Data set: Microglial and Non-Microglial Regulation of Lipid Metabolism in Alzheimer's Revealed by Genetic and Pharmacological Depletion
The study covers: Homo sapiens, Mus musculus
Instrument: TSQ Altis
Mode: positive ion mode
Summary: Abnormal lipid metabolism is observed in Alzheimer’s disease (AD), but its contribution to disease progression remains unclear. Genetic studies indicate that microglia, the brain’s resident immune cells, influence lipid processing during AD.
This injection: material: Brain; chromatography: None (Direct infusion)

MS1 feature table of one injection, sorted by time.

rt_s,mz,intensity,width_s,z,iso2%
368,969.7,2.4e5,18,-,-
368,721.1,2.1e5,10,-,-
368,903.6,3.3e5,11,-,-
368,618.9,3.0e5,10,-,-
368,971.7,2.3e5,19,-,-
369,675.0,3.1e5,27,-,-
369,990.5,2.7e5,6,-,-
369,991.8,2.3e5,11,1,-
369,964.9,2.3e5,18,-,-
369,956.0,2.3e5,6,-,-
370,627.5,3.0e5,15,-,-
370,887.3,2.6e5,10,-,-
371,655.3,2.7e5,11,-,-
371,778.0,2.7e5,12,-,-
371,976.9,2.5e5,9,-,-
371,698.9,2.5e5,18,-,-
372,995.5,2.9e5,57,-,-
372,618.1,2.6e5,27,-,-
372,704.9,2.5e5,7,-,-
372,933.2,2.5e5,3,-,-
372,715.7,2.4e5,6,-,-
372,981.6,3.2e5,44,-,-
372,718.4,3.1e5,26,-,-
372,705.8,2.9e5,11,-,-
372,958.3,2.3e5,7,-,-
372,678.1,2.2e5,19,-,-
373,835.9,3.0e5,7,-,-
373,898.9,2.2e5,5,-,-
374,986.5,3.1e5,30,-,-
374,869.4,3.1e5,16,-,-
374,907.0,2.7e5,6,-,-
374,661.8,2.7e5,13,-,-
374,959.2,2.5e5,5,-,-
374,611.7,2.4e5,30,-,-
374,728.5,2.3e5,6,-,-
374,672.6,2.2e5,20,-,-
375,620.5,3.1e5,24,-,-
375,957.8,3.0e5,34,-,-
375,875.9,2.5e5,8,-,-
375,893.1,2.4e5,6,-,-
376,901.0,2.0e5,5,-,-
376,642.1,3.2e5,7,-,-
376,960.0,3.1e5,14,-,-
376,934.7,3.0e5,18,-,-
376,649.8,3.0e5,14,-,-
376,701.8,2.9e5,12,-,-
376,629.1,2.4e5,6,-,-
376,993.8,2.2e5,8,-,-
377,888.2,3.2e5,3,-,-
377,677.3,3.1e5,34,-,-
377,603.6,3.1e5,17,-,-
377,645.5,3.0e5,30,-,-
377,903.2,2.9e5,18,-,-
377,655.0,2.8e5,6,-,-
377,920.1,2.7e5,12,-,-
377,970.6,2.6e5,26,-,-
377,629.9,2.2e5,13,-,-
378,655.7,2.2e5,6,-,-
379,732.2,3.3e5,8,-,-
379,731.0,3.2e5,7,-,-
379,899.3,3.1e5,14,-,-
379,910.2,2.9e5,6,-,-
379,613.6,2.7e5,39,-,-
379,664.0,2.0e5,7,-,-
380,728.4,3.3e5,39,-,-
380,967.5,3.1e5,43,-,-
380,857.2,3.0e5,10,-,-
380,635.2,2.7e5,4,-,-
380,911.1,2.7e5,7,-,-
380,928.1,2.7e5,13,-,-
380,996.1,2.6e5,14,-,-
380,658.8,2.6e5,10,-,-
380,624.5,2.6e5,21,-,-
380,911.9,2.6e5,19,-,-
380,940.1,2.5e5,6,1,-
380,977.2,2.4e5,22,-,-
380,992.0,1.9e5,14,-,-
380,644.6,3.2e5,13,-,-
380,621.3,3.1e5,22,-,-
380,728.9,2.9e5,18,-,-
380,601.8,2.9e5,8,-,-
380,916.8,2.8e5,13,-,-
380,883.8,2.3e5,9,-,-
380,968.8,1.7e5,10,-,-
381,844.0,2.9e5,8,-,-
381,643.2,2.7e5,14,-,-
381,962.9,2.6e5,7,-,-
381,866.9,2.6e5,7,-,-
381,956.1,2.4e5,11,-,-
381,660.9,2.4e5,13,-,-
381,709.8,2.0e5,8,-,-
381,906.2,2.0e5,6,-,-
382,885.2,2.7e5,5,-,-
382,714.9,2.1e5,14,-,-
383,859.1,3.1e5,10,-,-
383,727.7,3.0e5,28,-,-
383,718.7,3.0e5,10,-,-
383,998.9,2.8e5,3,-,-
383,955.2,2.1e5,5,-,-
383,715.9,2.0e5,6,-,-
383,985.1,2.0e5,14,-,-
383,941.8,1.8e5,6,-,-
384,745.0,3.2e5,32,-,-
384,716.6,2.9e5,40,-,-
384,646.7,2.9e5,4,-,-
384,625.9,2.8e5,9,-,-
384,609.6,2.7e5,13,-,-
384,969.3,2.4e5,26,-,-
384,979.6,2.8e5,27,-,-
384,973.2,2.5e5,11,-,-
384,728.5,2.5e5,5,-,-
384,871.8,2.4e5,8,-,-
384,634.7,1.5e5,3,-,-
385,942.9,2.8e5,26,-,-
386,895.0,2.6e5,5,-,-
386,912.9,2.5e5,14,-,-
386,981.2,2.5e5,13,-,-
386,656.4,2.5e5,24,-,-
386,662.4,2.4e5,6,-,-
386,994.8,2.3e5,22,-,-
386,718.2,2.2e5,6,-,-
387,897.9,3.1e5,14,-,-
387,962.1,2.8e5,10,-,-
387,602.8,2.5e5,33,-,-
387,635.2,2.2e5,8,-,-
388,872.2,2.9e5,5,-,-
388,749.9,2.4e5,8,-,-
388,887.2,2.3e5,10,-,-
388,673.1,2.2e5,16,-,-
388,868.9,1.7e5,6,-,-
389,963.6,2.8e5,43,-,-
389,924.1,2.8e5,14,-,-
389,905.8,2.5e5,27,-,-
389,905.1,2.4e5,14,-,-
389,615.1,2.4e5,25,-,-
389,664.0,2.3e5,14,-,-
390,655.0,2.3e5,5,-,-
391,953.6,3.2e5,10,-,-
391,926.5,3.0e5,37,-,-
391,957.0,2.8e5,10,-,-
391,825.2,2.7e5,5,-,-
391,900.2,2.6e5,5,-,-
391,984.5,2.6e5,14,-,-
391,917.3,2.3e5,9,-,-
391,936.9,1.8e5,6,-,-
392,836.9,2.9e5,9,-,-
392,646.9,2.6e5,7,-,-
392,678.1,2.3e5,11,-,-
392,670.8,1.9e5,10,-,-
392,913.9,3.1e5,32,-,-
392,618.9,2.8e5,34,-,-
392,964.5,2.6e5,35,-,-
392,905.4,2.2e5,6,-,-
393,896.1,3.1e5,13,-,-
393,893.8,2.5e5,11,-,-
393,846.8,2.5e5,6,-,-
393,621.6,2.4e5,18,-,-
393,629.3,2.2e5,7,-,-
393,923.0,2.1e5,10,-,-
393,998.8,1.8e5,5,-,-
394,616.8,3.0e5,26,-,-
394,890.1,2.8e5,6,-,-
394,935.0,2.6e5,8,-,-
394,906.8,2.6e5,18,-,-
394,634.7,2.4e5,4,-,-
394,672.0,2.3e5,37,-,-
394,616.0,2.1e5,14,-,-
395,926.0,2.5e5,35,-,-
395,880.2,2.1e5,7,-,-
396,963.2,3.2e5,8,-,-
396,635.4,2.7e5,20,-,-
396,901.4,3.2e5,9,-,-
396,630.2,2.8e5,6,-,-
396,974.2,2.8e5,11,-,-
396,958.8,2.4e5,11,1,-
396,704.0,2.3e5,8,-,-
396,621.9,2.1e5,6,-,-
396,940.8,1.4e5,7,-,-
397,658.6,3.2e5,26,-,-
397,622.8,2.6e5,18,-,-
397,655.9,2.5e5,8,-,-
398,684.2,3.2e5,10,-,-
398,869.8,2.6e5,10,-,-
398,989.9,2.5e5,24,-,-
398,628.4,2.4e5,27,-,-
398,887.8,2.3e5,7,-,-
398,665.3,2.1e5,14,-,-
398,967.9,2.0e5,6,-,-
398,881.9,1.7e5,6,-,-
399,918.8,2.4e5,10,-,-
399,911.8,2.3e5,13,-,-
399,926.8,2.2e5,7,-,-
399,610.6,1.7e5,4,-,-
400,704.9,3.0e5,19,-,-
400,687.0,2.9e5,13,-,-
400,960.8,2.5e5,10,-,-
400,751.0,3.0e5,6,-,-
400,677.7,2.9e5,12,-,-
400,893.8,2.8e5,8,-,-
400,643.8,2.6e5,9,-,-
